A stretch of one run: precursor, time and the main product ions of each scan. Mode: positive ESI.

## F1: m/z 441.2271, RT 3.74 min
112.0827: 245
120.0811: 999
121.0864: 399
162.0932: 907
172.1090: 293
233.1707: 242
260.1379: 259
264.9297: 280
290.1242: 249
325.6522: 310
330.1461: 307
335.1735: 283
345.1428: 273
347.1659: 239
353.1488: 249
361.1864: 249
365.6786: 262
394.0871: 341
395.1983: 259
402.2160: 297
410.1255: 280
422.7272: 252

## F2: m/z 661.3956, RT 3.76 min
120.0802: 195
157.1347: 291
185.0932: 238
215.1410: 522
231.1684: 284
245.1292: 166
247.1445: 179
248.1424: 170
258.1089: 155
280.1670: 312
298.1782: 434
299.1731: 724
300.1706: 289
362.2102: 275
397.2485: 244
401.2195: 186
415.2616: 999
431.2386: 155
446.2533: 164
474.2693: 170
526.3037: 164
562.3386: 157

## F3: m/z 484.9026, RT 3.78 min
113.1133: 396
120.0815: 514
129.0665: 686
129.1031: 810
136.0838: 473
157.1340: 999
177.0976: 426
201.1242: 680
209.0980: 420
213.1617: 431
228.1412: 461
249.1212: 828
277.1184: 408
284.1786: 396
284.2021: 538
294.9031: 455
342.8741: 544
368.8709: 431
396.9805: 396
425.3624: 443
455.5266: 455
483.2244: 414

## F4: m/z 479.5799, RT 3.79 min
120.0792: 698
121.0871: 983
145.0803: 571
173.1307: 642
186.1301: 888
187.1498: 619
279.1690: 801
301.1505: 706
336.1835: 563
342.1815: 919
348.1698: 571
368.8900: 666
383.6739: 951
384.1732: 619
392.2285: 650
395.7363: 595
402.9667: 587
429.1909: 642
434.1418: 999
454.9406: 626
456.2277: 698
477.7312: 785

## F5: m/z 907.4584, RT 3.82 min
225.1361: 408
244.1292: 999
315.1754: 338
343.1653: 561
413.1902: 353
418.2389: 855
434.2071: 437
490.2333: 586
553.3040: 353
565.3096: 452
619.2836: 358
663.0482: 343
766.0334: 353
776.3671: 422
862.5825: 398
870.3681: 358
890.4353: 437
891.4366: 378
903.1638: 487
903.9175: 373
905.1506: 398
907.4709: 616

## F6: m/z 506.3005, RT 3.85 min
120.0819: 185
129.1035: 61
141.1028: 125
155.1174: 192
159.0910: 54
166.0871: 84
177.1031: 87
183.1136: 194
197.1102: 54
200.1409: 999
201.1417: 127
209.1670: 73
228.1372: 284
229.1203: 120
279.1744: 131
282.1839: 84
302.1548: 63
323.2110: 68
324.1948: 84
341.2249: 119
342.2205: 59
368.8900: 58

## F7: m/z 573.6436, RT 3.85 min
105.0558: 351
120.0823: 538
129.1012: 341
136.0761: 456
141.1061: 336
165.0703: 341
201.1233: 999
215.1400: 903
229.1181: 476
261.1693: 447
283.1576: 341
307.1486: 355
389.4625: 355
418.0224: 375
459.2210: 389
474.2736: 384
480.5833: 380
497.6059: 658
498.2734: 389
517.2585: 346
536.3077: 389
542.7736: 375

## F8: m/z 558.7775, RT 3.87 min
132.1073: 74
201.0894: 76
233.1546: 118
234.1716: 72
258.1708: 90
263.1414: 91
404.8145: 76
461.7621: 86
465.7222: 102
480.0730: 75
483.1671: 86
486.2392: 104
500.7291: 100
504.6062: 81
509.2422: 146
509.7429: 122
512.2551: 95
527.1886: 74
545.2813: 85
551.5826: 74
557.2377: 104
558.7759: 999

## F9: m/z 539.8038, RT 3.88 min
120.0812: 382
136.0769: 315
159.0916: 351
166.0854: 287
189.1233: 312
201.1272: 269
249.1259: 461
263.1389: 999
264.1435: 296
297.1606: 302
299.1689: 315
325.1507: 678
416.4289: 300
438.2467: 263
451.4904: 593
453.2443: 690
454.2425: 302
455.0382: 272
489.4872: 333
498.4967: 641
507.5031: 791
524.2810: 269

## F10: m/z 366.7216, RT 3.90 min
120.0825: 999
136.0746: 964
167.0528: 610
171.1149: 742
185.0928: 663
194.0958: 681
229.0771: 637
245.1250: 734
258.0685: 619
269.8830: 619
269.9288: 619
280.1036: 699
288.9055: 610
300.2243: 769
301.0110: 628
304.2690: 681
316.9338: 796
326.0959: 787
332.1489: 937
332.4137: 654
334.6709: 619
364.1274: 619

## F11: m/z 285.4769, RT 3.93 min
130.0662: 756
132.0780: 364
141.0432: 375
142.0613: 359
143.0713: 331
155.0677: 315
159.0890: 309
170.0612: 999
192.9070: 386
196.9119: 530
197.1382: 309
208.1092: 403
226.9029: 342
229.9092: 375
230.9280: 464
233.0826: 326
234.1137: 337
242.9255: 364
251.9096: 640
260.9142: 381
269.9218: 315
272.0911: 337

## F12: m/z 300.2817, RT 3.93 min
120.0811: 516
130.0691: 467
140.1441: 999
141.1448: 467
173.9862: 467
186.9211: 475
190.9423: 491
213.9287: 532
215.9068: 467
222.9466: 572
223.9313: 483
224.8943: 524
243.0403: 475
248.9428: 524
253.1367: 500
254.9384: 467
255.1641: 500
258.9132: 508
263.1608: 749
269.9332: 556
278.1252: 524
285.1692: 483

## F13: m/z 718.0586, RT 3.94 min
200.1436: 579
215.1425: 254
219.1474: 210
228.1358: 999
264.1579: 226
276.1422: 213
301.1988: 210
430.1702: 216
447.2771: 220
499.7049: 210
579.2332: 235
589.9861: 210
596.3551: 229
630.9509: 291
633.7485: 297
636.2410: 226
639.3120: 210
642.8392: 226
651.8181: 334
660.2275: 216
692.3815: 260
711.3781: 220

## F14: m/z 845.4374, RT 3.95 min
263.1479: 345
313.1259: 308
347.1734: 361
397.2541: 313
411.8846: 404
415.2595: 617
471.2748: 330
532.5991: 388
562.3325: 393
576.5905: 324
606.3501: 330
696.7401: 351
708.8696: 313
728.9437: 313
748.7261: 393
777.8887: 319
787.2363: 308
832.9611: 399
841.5818: 324
843.5692: 340
843.7772: 308
845.4495: 999

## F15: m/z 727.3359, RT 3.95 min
228.1400: 638
229.1549: 874
230.1610: 572
316.1523: 835
317.1572: 999
429.2400: 999
502.1949: 486
510.3218: 762
510.8284: 506
511.3254: 460
514.8371: 500
569.8909: 486
583.5791: 453
627.7107: 453
644.0256: 552
668.7900: 460
681.7968: 545
707.3814: 493
718.9677: 559
724.3889: 460
724.4280: 545
724.9265: 690

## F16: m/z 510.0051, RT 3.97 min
116.0724: 581
120.0848: 654
171.1143: 836
175.1115: 672
215.1396: 999
223.1101: 608
282.1859: 636
318.2071: 672
326.2019: 590
344.3849: 690
351.1582: 608
368.1489: 736
379.4612: 572
421.8520: 590
426.3398: 654
442.8351: 718
447.1466: 636
447.6518: 627
463.2601: 654
468.8498: 599
505.3843: 645
506.2124: 590

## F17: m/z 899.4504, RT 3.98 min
157.0916: 419
217.1147: 999
247.1061: 535
263.1410: 518
376.1961: 633
391.1650: 428
457.3464: 428
474.7462: 508
554.3088: 500
627.7855: 571
657.8416: 455
693.2249: 428
713.4020: 446
739.9464: 473
751.8116: 473
754.1708: 437
762.4627: 518
773.8641: 624
802.6502: 464
812.8597: 446
831.9965: 490
891.6038: 446

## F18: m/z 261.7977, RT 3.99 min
115.0519: 338
130.0648: 703
132.0813: 622
133.9807: 267
143.9988: 380
159.0931: 524
162.0118: 355
170.0597: 542
195.9328: 257
199.0569: 334
200.9263: 591
212.0339: 334
213.0796: 281
214.1063: 278
218.9421: 302
227.0453: 253
227.0825: 313
236.9524: 999
238.9479: 292
239.9352: 278
247.9234: 289
254.9596: 313

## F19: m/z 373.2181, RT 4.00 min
120.0807: 359
130.0656: 539
132.1032: 875
133.1146: 255
159.0927: 490
171.0610: 294
173.1327: 242
187.0860: 307
201.1026: 421
227.1574: 467
242.1175: 477
272.1772: 999
273.1789: 300
277.1592: 238
297.1563: 268
298.1576: 300
300.1775: 604
306.9236: 235
314.1869: 235
318.3775: 242
324.1653: 284
370.1477: 268

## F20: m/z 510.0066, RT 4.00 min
159.0903: 999
170.0589: 423
199.1833: 476
211.1087: 405
212.1147: 511
217.0980: 405
300.1726: 423
301.1250: 529
352.6964: 417
372.1540: 447
384.4007: 423
391.2477: 546
394.0397: 488
412.7211: 535
414.1770: 617
426.2001: 447
448.2078: 405
449.2076: 423
455.8622: 435
460.2110: 523
475.2058: 405
499.7361: 452

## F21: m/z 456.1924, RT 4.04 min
173.1340: 496
241.1668: 457
308.0787: 542
320.1571: 594
328.1326: 594
335.8771: 457
353.1974: 470
356.8085: 450
359.8865: 444
361.6783: 516
364.1465: 477
367.3741: 464
369.1615: 450
375.9723: 457
376.8758: 450
380.1709: 483
380.3805: 490
404.1381: 444
406.6598: 953
407.1614: 738
407.6558: 529
456.1930: 999

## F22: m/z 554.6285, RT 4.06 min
120.0813: 521
130.0668: 245
201.1277: 232
202.0813: 341
207.1198: 222
219.1435: 235
230.0823: 999
249.1250: 361
276.1362: 399
369.8539: 245
372.2000: 235
413.7001: 228
431.7359: 225
437.7570: 259
454.0114: 222
466.3494: 269
483.0078: 239
519.3010: 379
532.7402: 239
533.2331: 351
534.2722: 276
542.6588: 239

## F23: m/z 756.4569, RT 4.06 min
215.1398: 230
298.2138: 170
310.2173: 437
339.1934: 155
397.2522: 368
412.1634: 155
425.2454: 280
482.3420: 222
492.3199: 170
510.3417: 254
511.3415: 164
523.7670: 151
534.7599: 168
556.3358: 999
556.7924: 217
557.3391: 183
588.8313: 168
596.0004: 161
605.5222: 213
630.3012: 157
706.9633: 207
753.8757: 172

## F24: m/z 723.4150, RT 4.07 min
121.0849: 557
183.0799: 557
187.1034: 576
215.1384: 999
217.1251: 586
279.1318: 538
286.1514: 538
297.1871: 548
320.1306: 528
367.2101: 730
453.2479: 883
469.2377: 548
470.2298: 557
484.2815: 557
497.3187: 730
589.5994: 567
598.2764: 576
635.1823: 615
638.7786: 557
678.9624: 538
689.3631: 682
706.1116: 557

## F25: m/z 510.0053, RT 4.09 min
120.0808: 622
152.1178: 510
168.0678: 510
187.1422: 475
263.1382: 803
326.1300: 475
338.8929: 496
358.6642: 531
388.8961: 999
406.8472: 482
423.7836: 524
426.4097: 482
426.6974: 468
429.3532: 503
438.8528: 538
440.7101: 510
451.2001: 475
456.2192: 468
458.2449: 531
473.2167: 517
494.8276: 873
507.7808: 461

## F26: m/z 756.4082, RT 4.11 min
120.0823: 999
143.1165: 329
166.0887: 399
279.1750: 352
343.2041: 399
364.7278: 352
390.1973: 352
403.1665: 358
467.2266: 393
499.5270: 393
532.2730: 352
553.2432: 352
554.7843: 416
560.3954: 381
563.3345: 381
583.7474: 364
600.2837: 358
659.2205: 341
686.8572: 381
688.3864: 387
723.8212: 370
735.9295: 347

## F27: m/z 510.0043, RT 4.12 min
130.0703: 717
312.1828: 473
328.2035: 496
367.1491: 496
368.6798: 496
368.9665: 473
370.2138: 503
370.8879: 999
376.9029: 610
405.2111: 473
410.6859: 541
420.7246: 503
422.8377: 572
431.6698: 480
433.7563: 503
436.3382: 511
457.2102: 663
476.7647: 488
476.8429: 480
491.1776: 511
494.7567: 526
507.7404: 473

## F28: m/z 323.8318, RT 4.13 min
130.0664: 999
132.1039: 457
159.0910: 411
159.1146: 765
213.8734: 400
241.0587: 411
248.0895: 577
249.9078: 371
256.1001: 594
259.0509: 388
271.1311: 457
272.0977: 462
272.8927: 417
277.1205: 394
278.9133: 388
285.1154: 559
286.1267: 434
293.1354: 845
297.9836: 377
300.9006: 422
314.1344: 474
319.8956: 394

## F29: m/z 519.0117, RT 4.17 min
120.0796: 999
129.1039: 445
130.0682: 366
166.0870: 372
225.0137: 445
233.1616: 372
341.3925: 432
349.1769: 426
365.8080: 481
387.2309: 378
389.1719: 481
395.4830: 420
397.1510: 487
415.2073: 408
421.0757: 475
424.9766: 500
442.4909: 396
451.9925: 384
456.6572: 451
463.2173: 384
477.9170: 390
498.4989: 469

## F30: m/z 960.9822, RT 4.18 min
116.0660: 781
168.0627: 807
303.1453: 564
338.2704: 858
366.1487: 654
457.2655: 538
458.2406: 538
551.8163: 628
587.2628: 781
732.6398: 781
741.8749: 679
742.3954: 628
748.5519: 858
756.3531: 628
777.9053: 615
803.4229: 987
810.6767: 730
868.9537: 999
881.6660: 615
890.6117: 615
898.6538: 654
960.9867: 781

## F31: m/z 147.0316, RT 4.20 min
78.0685: 40
97.9902: 169
104.0120: 398
104.0526: 338
106.0046: 358
116.9349: 783
116.9661: 317
122.0174: 338
132.0719: 331
133.9793: 533
134.0968: 459
134.9463: 115
135.9747: 405
139.9533: 243
140.9534: 297
142.9880: 999

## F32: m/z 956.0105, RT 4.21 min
106.0495: 820
279.1318: 805
324.1814: 999
341.1977: 686
361.1713: 745
426.2741: 745
454.1429: 924
495.1419: 820
645.3546: 820
704.4150: 701
738.4367: 701
768.7404: 701
813.7622: 954
831.4569: 850
849.4637: 895
851.3325: 686
873.8357: 820
887.5023: 760
892.0021: 954
892.1506: 745
953.4761: 775
954.4841: 895

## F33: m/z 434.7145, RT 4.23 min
119.0459: 147
136.0725: 360
137.0770: 174
215.0800: 156
235.1258: 163
247.1218: 161
281.7748: 170
282.1591: 181
288.9017: 154
291.1707: 159
305.1549: 168
329.1646: 152
338.1954: 152
339.1824: 236
353.1809: 999
353.6847: 415
359.1091: 170
375.0699: 154
377.8462: 170
379.2092: 156
419.7087: 274
434.7086: 587

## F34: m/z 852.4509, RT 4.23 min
135.0064: 266
159.0734: 360
216.0970: 266
223.1160: 593
245.1391: 299
257.0623: 252
279.1285: 271
389.0777: 275
427.7628: 252
457.1974: 318
470.7176: 360
539.3212: 252
574.3039: 392
655.8422: 285
670.3091: 252
697.6912: 313
719.7096: 257
735.7513: 294
737.8528: 271
744.3705: 369
850.4908: 439
852.4551: 999

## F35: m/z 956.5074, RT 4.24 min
135.0064: 698
171.1496: 534
217.1163: 739
274.1039: 725
274.1303: 657
292.0999: 753
366.1413: 698
413.2024: 630
458.2491: 671
552.3401: 725
572.8213: 753
727.8856: 780
778.5605: 561
788.6441: 780
800.6442: 684
830.0802: 999
839.9199: 588
856.3105: 753
863.9742: 684
864.1439: 766
868.4492: 493
896.8828: 725

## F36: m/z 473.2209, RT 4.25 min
120.0789: 290
130.0668: 476
170.0785: 198
174.0938: 198
177.0764: 204
304.1059: 242
312.1266: 254
314.8787: 296
330.9204: 198
338.1606: 225
339.6554: 216
347.6617: 207
348.6654: 287
356.6604: 254
365.8651: 284
392.1944: 204
404.1951: 547
412.6645: 272
413.1994: 999
413.7004: 334
425.3460: 254
434.4985: 204

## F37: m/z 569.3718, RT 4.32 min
201.1250: 127
202.1227: 70
229.1201: 519
229.1560: 999
230.1586: 212
242.1534: 101
328.2239: 69
342.2014: 140
355.2440: 81
389.7668: 114
398.7634: 99
405.7481: 98
407.7068: 69
440.3271: 87
441.3340: 93
451.2973: 94
455.3122: 126
455.8237: 101
457.3453: 89
470.2674: 112
512.7845: 85
555.3943: 216

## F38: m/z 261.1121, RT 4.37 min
124.9699: 293
134.9409: 289
154.9116: 238
170.9283: 234
172.9115: 276
181.9158: 313
181.9936: 305
199.9171: 234
199.9452: 263
200.9302: 999
202.9450: 293
216.9470: 226
218.9371: 761
219.9377: 313
223.9462: 263
230.9278: 276
236.9501: 995
250.9282: 347
251.8306: 234
252.8138: 242
254.9637: 418
256.9470: 230

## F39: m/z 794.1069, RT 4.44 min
132.1044: 403
136.0792: 451
355.1750: 467
398.7311: 459
407.7390: 999
408.2411: 516
444.2308: 483
465.2542: 419
489.7583: 435
490.2870: 475
530.2546: 427
559.3642: 370
566.8022: 395
597.2838: 419
597.6973: 508
606.5560: 435
632.7319: 508
670.7059: 500
688.7206: 443
697.8279: 628
701.8714: 467
716.2007: 427

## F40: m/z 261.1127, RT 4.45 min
111.9627: 271
115.9674: 267
116.9312: 247
124.9722: 304
147.0044: 288
155.0033: 271
161.1358: 247
174.9693: 230
182.9346: 255
198.9323: 362
199.9312: 234
199.9931: 333
200.9276: 999
201.9511: 514
203.9414: 259
213.9520: 317
218.9382: 884
234.9317: 436
234.9500: 263
236.9501: 896
238.9460: 255
254.9592: 518

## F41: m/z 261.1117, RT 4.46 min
113.9955: 327
120.9338: 298
122.1076: 273
124.9743: 298
143.9860: 302
156.9395: 306
158.9730: 285
163.9624: 332
164.9706: 277
182.9147: 420
200.9272: 458
200.9547: 390
201.9285: 348
210.9178: 424
217.9294: 487
218.9368: 999
230.9333: 298
234.9573: 285
236.9476: 860
238.9252: 285
238.9498: 285
256.9602: 340

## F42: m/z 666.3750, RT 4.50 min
116.0724: 417
156.0681: 331
175.0694: 342
200.1357: 369
246.0944: 999
299.1150: 337
310.1782: 369
359.1783: 636
360.1770: 417
361.1695: 374
442.2710: 465
464.2498: 369
472.2589: 406
493.2572: 454
521.9058: 438
526.3070: 486
544.8306: 353
554.3070: 491
571.3423: 475
594.3383: 641
608.3400: 353
666.3676: 433

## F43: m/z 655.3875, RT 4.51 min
208.0690: 260
217.1339: 264
246.0954: 380
286.2659: 260
326.2163: 305
326.2430: 277
359.1786: 644
442.2716: 999
443.2727: 301
458.2515: 355
460.7278: 285
472.2579: 305
542.8721: 268
543.3572: 272
544.3412: 272
558.3339: 264
561.8098: 277
571.3381: 355
572.3389: 264
590.0925: 264
622.3611: 409
639.3422: 289

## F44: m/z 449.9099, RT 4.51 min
104.0571: 565
118.0902: 678
147.1105: 547
200.1461: 782
252.0265: 643
257.1708: 521
274.1138: 573
296.6761: 530
312.6718: 530
332.8711: 591
339.3914: 556
341.2565: 686
363.1854: 617
371.1808: 565
373.8734: 530
379.3875: 704
394.8500: 591
408.8327: 539
436.2468: 686
438.7570: 539
439.3616: 565
445.7442: 999

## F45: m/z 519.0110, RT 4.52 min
243.1334: 429
258.1644: 540
321.2105: 488
337.1841: 437
340.8926: 562
371.3980: 437
386.1664: 414
395.4881: 459
404.4983: 511
410.8593: 488
412.8748: 437
424.7921: 496
444.2518: 429
447.8413: 459
451.4984: 999
452.0036: 459
468.3544: 422
474.2000: 511
480.4924: 496
489.6526: 555
498.9933: 562
507.4958: 629

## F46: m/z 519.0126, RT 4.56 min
120.0816: 424
175.0747: 431
198.1146: 469
388.3322: 431
392.7923: 394
402.8669: 447
405.8604: 500
416.8717: 447
422.9564: 401
424.4776: 409
433.4786: 469
442.4936: 401
449.3293: 484
451.4936: 999
454.2829: 439
454.8091: 401
463.8300: 454
469.8976: 409
480.4857: 545
498.5133: 545
500.8133: 401
507.5124: 454

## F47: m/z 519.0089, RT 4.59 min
230.0752: 471
233.1312: 407
365.7509: 528
380.3999: 464
402.8868: 528
404.4919: 485
409.3319: 549
422.1055: 450
424.4681: 999
429.2831: 485
431.2481: 407
438.8455: 421
442.4164: 571
442.4854: 428
454.8091: 450
467.2524: 428
478.3043: 457
480.4743: 421
480.8888: 471
482.8897: 428
498.5756: 535
498.6555: 435

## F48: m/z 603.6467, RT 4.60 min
113.0710: 434
121.1046: 361
136.0746: 375
143.1141: 368
173.1210: 335
180.0977: 355
185.1647: 348
187.0762: 375
187.1462: 999
188.1436: 519
289.1183: 342
313.1682: 447
341.9002: 355
396.1482: 348
452.7825: 480
456.8018: 375
458.8074: 401
485.5305: 473
502.8864: 427
505.2323: 453
525.2711: 348
535.7867: 414

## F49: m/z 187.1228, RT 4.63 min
100.9337: 605
107.9642: 701
114.9538: 577
115.9631: 653
121.0674: 692
125.9374: 797
125.9731: 615
125.9888: 500
126.9691: 788
130.0237: 701
131.9918: 643
135.9585: 528
140.9179: 615
143.9606: 528
147.9881: 432
149.1218: 999
152.9535: 461
158.9713: 500
170.9673: 490
174.0177: 557
174.9772: 471
175.9764: 480

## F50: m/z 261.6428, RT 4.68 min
159.0835: 203
160.0488: 192
167.9749: 238
173.0974: 210
175.9342: 192
181.9910: 217
183.9805: 213
192.0825: 199
210.9707: 238
214.9408: 195
216.9199: 220
218.9395: 519
220.1266: 192
220.9332: 252
231.9324: 242
234.9275: 195
236.9517: 999
237.9498: 203
238.9450: 228
244.9384: 231
251.9159: 199
256.9666: 224

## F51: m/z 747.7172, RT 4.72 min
136.0746: 383
143.0641: 383
169.0963: 461
235.1289: 371
246.0930: 999
333.1209: 502
397.6866: 395
419.7414: 413
487.2642: 437
502.7704: 425
569.7484: 437
579.2735: 413
594.8155: 383
607.7035: 395
634.2547: 407
644.2024: 419
674.4117: 383
711.5640: 389
729.9113: 419
738.3935: 431
742.4008: 377
747.7191: 407

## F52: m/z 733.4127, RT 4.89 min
120.0840: 393
128.0568: 432
160.0967: 374
173.0948: 361
215.1384: 322
230.0692: 316
283.1462: 322
351.1321: 374
462.9775: 464
481.1682: 348
571.8976: 374
575.3773: 322
593.5784: 374
597.3227: 412
621.3843: 400
626.7438: 999
628.1845: 367
652.9402: 361
659.3790: 335
664.2120: 361
688.7864: 322
712.7536: 367

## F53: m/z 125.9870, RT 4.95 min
106.9638: 999
116.9382: 724

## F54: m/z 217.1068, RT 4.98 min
98.9778: 348
105.9553: 398
114.9388: 348
128.9864: 391
141.9854: 311
142.9261: 391
156.9794: 290
157.0891: 637
164.9246: 550
165.0115: 326
170.0889: 297
182.9399: 413
192.9413: 326
194.9035: 405
194.9507: 376
200.1986: 463
200.9500: 999
201.0035: 463
201.9511: 326
212.0669: 297
212.9200: 369
217.1083: 449

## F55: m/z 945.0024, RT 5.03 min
136.0769: 379
308.1521: 529
346.1452: 470
348.1847: 569
350.1408: 459
400.1432: 429
413.1215: 649
419.2074: 370
421.2105: 479
590.7936: 379
600.2935: 639
666.7637: 449
676.3513: 400
722.7187: 379
753.8320: 549
789.7847: 440
790.1539: 609
820.6462: 370
885.5409: 440
912.6326: 599
943.1616: 539
944.9959: 999

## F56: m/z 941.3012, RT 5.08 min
186.0921: 886
231.1209: 919
243.1334: 725
296.2718: 628
311.1534: 774
358.2008: 532
436.2510: 725
567.2524: 612
570.2378: 822
712.3658: 935
744.2457: 644
746.7289: 693
807.9308: 596
808.6664: 999
825.1678: 758
831.2905: 886
840.0238: 886
846.0739: 806
852.2561: 628
861.7119: 644
895.3576: 435
929.5021: 725

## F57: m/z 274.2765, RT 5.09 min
102.0921: 201
106.0862: 517
106.1064: 157
107.0953: 135
152.9551: 205
158.9320: 188
177.9037: 150
182.9050: 133
185.9048: 133
186.8911: 180
195.9134: 127
201.9624: 140
212.9343: 146
218.9029: 142
230.2503: 353
230.9333: 163
231.2631: 125
239.9383: 277
252.9056: 129
256.2640: 383
257.2642: 237
274.2786: 999

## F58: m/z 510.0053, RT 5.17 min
240.1388: 331
250.9984: 383
322.6746: 349
330.8987: 314
334.8784: 325
359.2449: 337
366.8631: 349
386.8316: 314
388.8931: 546
389.8986: 308
396.7704: 302
408.7925: 360
409.1641: 999
410.1745: 668
411.1643: 354
413.3723: 302
421.3821: 331
425.3255: 308
438.3194: 325
446.8599: 320
460.8260: 430
467.2783: 349

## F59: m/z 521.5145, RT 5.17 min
147.1106: 240
385.3690: 360
386.9764: 248
388.8540: 244
390.1344: 252
395.4843: 444
409.1687: 999
410.1661: 220
418.4661: 232
429.8111: 368
451.4870: 340
456.8401: 256
462.2541: 260
469.1903: 228
473.1344: 304
475.2276: 244
476.8864: 252
480.4830: 280
480.9892: 256
507.5095: 268
519.0045: 228
519.3447: 232

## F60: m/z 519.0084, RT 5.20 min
134.9972: 548
240.2375: 459
260.0641: 500
271.9533: 524
296.9539: 588
379.9731: 435
392.8357: 475
395.4751: 443
404.8647: 588
409.1532: 483
410.1650: 451
425.3501: 524
426.8300: 483
430.3476: 540
435.8478: 540
442.4950: 870
451.4949: 999
474.8242: 500
476.3086: 435
498.5013: 475
499.0512: 443
507.5179: 524

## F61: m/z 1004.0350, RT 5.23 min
166.0921: 256
196.0945: 320
204.0864: 389
303.2077: 250
418.2097: 267
425.7401: 453
437.8153: 302
498.7978: 290
501.2410: 261
516.8260: 331
588.8168: 331
644.0357: 226
808.7603: 285
839.6316: 314
877.6227: 244
904.3605: 261
921.6189: 226
938.5953: 302
941.9823: 302
943.9904: 999
945.9262: 250
947.0038: 436

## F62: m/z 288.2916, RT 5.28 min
106.0880: 911
135.0827: 456
136.0142: 508
143.0189: 631
144.9293: 561
162.0339: 438
164.9221: 535
174.8904: 570
175.1221: 535
195.8994: 500
203.9215: 798
205.9957: 456
210.8774: 561
237.9356: 561
241.9370: 543
242.9158: 473
246.9154: 491
252.9341: 719
266.9517: 999
279.9904: 456
282.9621: 456
288.2894: 946

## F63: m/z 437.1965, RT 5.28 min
241.9432: 166
262.9879: 185
269.9255: 140
285.8821: 185
290.9078: 143
300.9109: 154
303.1156: 183
304.8873: 314
312.8760: 140
315.2355: 157
319.8850: 180
326.8565: 137
338.1386: 191
339.8559: 211
366.8898: 208
369.3451: 163
382.8610: 174
390.8502: 143
392.9028: 166
393.8343: 194
407.1765: 148
437.1971: 999

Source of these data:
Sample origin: Homo sapiens
Acquired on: maXis
Sample: clinical group: cystic fibrosis; extract: ethyl acetate then methanol; method: Bruker maXis qTOF, positive mode, LC-MS/MS; material: sputum
Study: CF Sputum Samples Exacerbation Longitudinal
